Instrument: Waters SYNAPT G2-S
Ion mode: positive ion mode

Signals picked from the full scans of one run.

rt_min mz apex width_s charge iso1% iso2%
2.46 250.8973 1.0e3 37 - - -
2.52 283.1156 9.0e2 33 - - -
2.60 251.1253 1.6e3 17 - - -
2.60 150.9152 6.5e2 56 - - -
2.60 421.2035 6.2e2 42 - - -
2.66 589.6853 7.2e2 41 - - -
2.66 193.9309 4.6e2 76 - - -
2.66 193.1312 4.0e2 61 - - -
2.74 622.1862 5.0e2 28 2 79 -
2.79 582.2053 7.3e2 28 - - -
2.79 209.9407 5.1e2 32 - - -
2.79 625.1956 2.5e2 33 - - -
2.87 468.2341 1.5e3 12 - - -
2.87 585.7138 4.7e2 32 - - -
2.87 114.9652 4.1e2 69 - - -
2.93 574.2228 1.5e3 37 2 50 -
2.93 600.3187 1.3e3 12 - - -
2.93 667.3347 8.3e2 20 - - -
2.93 590.1928 5.8e2 24 - - -
2.93 215.8892 5.0e2 145 - - -
2.93 251.9006 3.5e2 40 - - -
2.99 391.1942 9.8e2 12 - - -
2.99 192.9328 5.1e2 40 - - -
2.99 783.2838 3.5e2 49 - - -
2.99 242.9831 2.3e2 33 - - -
2.99 218.8674 2.3e2 60 - - -
3.07 771.8020 4.7e2 45 - - -
3.07 177.1278 3.3e2 23 - - -
3.13 730.7087 5.7e2 53 - - -
3.13 849.3420 5.6e2 56 - - -
3.13 291.8604 5.1e2 65 - - -
3.13 246.8942 4.0e2 53 - - -
3.13 371.1321 3.7e2 36 - - -
3.21 269.9104 9.3e2 52 - - -
3.21 205.0835 4.7e2 28 - - -
3.21 301.0769 3.1e2 23 - - -
3.26 120.0810 1.7e3 23 - - -
3.26 223.0944 1.2e3 20 - - -
3.26 282.2222 3.7e2 84 - - -
3.26 777.0135 2.8e2 53 - - -
3.34 197.9173 6.1e2 65 - - -
3.34 116.9728 4.5e2 68 - - -
3.34 250.9560 3.6e2 28 - - -
3.34 215.0171 2.3e2 28 - - -
3.34 797.7446 2.0e2 43 - - -
3.40 439.1701 1.3e3 20 - - -
3.40 285.1298 5.9e2 43 - - -
3.40 295.1489 4.7e2 43 - - -
3.40 307.8614 4.7e2 76 - - -
3.40 365.1044 4.5e2 32 - - -
3.40 201.8873 4.1e2 28 - - -
3.40 185.9285 2.7e2 48 - - -
3.40 292.8611 2.5e2 40 - - -
3.46 361.1848 5.4e2 25 - - -
3.46 137.9639 4.8e2 109 - - -
3.46 119.9578 2.4e2 76 - - -
3.54 833.2421 5.2e2 36 - - -
3.60 209.9380 5.3e2 28 - - -
3.60 247.8830 4.1e2 56 - - -
3.60 357.8415 3.9e2 152 - - -
3.60 243.8979 2.6e2 64 - - -
3.60 239.9566 2.5e2 48 - - -
3.67 243.1214 9.7e2 21 - - -
3.67 262.8576 2.8e2 64 - - -
3.67 153.9117 2.0e2 53 - - -
3.73 135.9921 4.6e2 97 - - -
3.73 192.9370 3.9e2 28 - - -
3.73 405.2088 3.3e2 31 - - -
3.73 113.9397 2.7e2 32 - - -
3.73 182.0579 2.7e2 56 - - -
3.73 195.9306 2.3e2 49 - - -
3.73 234.8646 2.3e2 25 - - -
3.81 184.8853 1.1e3 117 - - -
3.81 170.0969 9.0e2 237 - - -
3.81 193.9161 5.6e2 53 - - -
3.81 279.8641 3.9e2 25 - - -
3.81 185.8898 2.7e2 40 - - -
3.81 215.9775 2.4e2 28 - - -
3.81 145.9306 2.1e2 48 - - -
3.87 512.5750 9.3e2 23 3 56 -
3.87 509.2926 9.2e2 20 - - -
3.87 124.9649 6.0e2 33 - - -
3.87 775.5674 4.0e2 41 - - -
3.87 250.9533 3.7e2 60 - - -
3.87 317.1942 3.5e2 20 - - -
3.87 101.9646 3.4e2 172 - - -
3.87 137.9656 3.3e2 28 - - -
3.87 130.0660 3.2e2 20 - - -
3.93 275.8894 3.4e2 120 - - -
3.93 772.2936 3.2e2 96 - - -
3.93 288.9232 2.1e2 68 - - -
3.93 169.9327 1.9e2 23 - - -
3.93 132.9555 1.7e2 36 - - -
4.01 664.9176 5.6e2 36 - - -
4.01 263.9047 3.3e2 41 - - -
4.01 258.8862 2.6e2 41 - - -
4.01 136.0622 2.5e2 31 - - -
4.06 192.9489 1.6e3 200 - - -
4.06 188.9378 6.0e2 81 - - -
4.06 247.8945 4.8e2 44 - - -
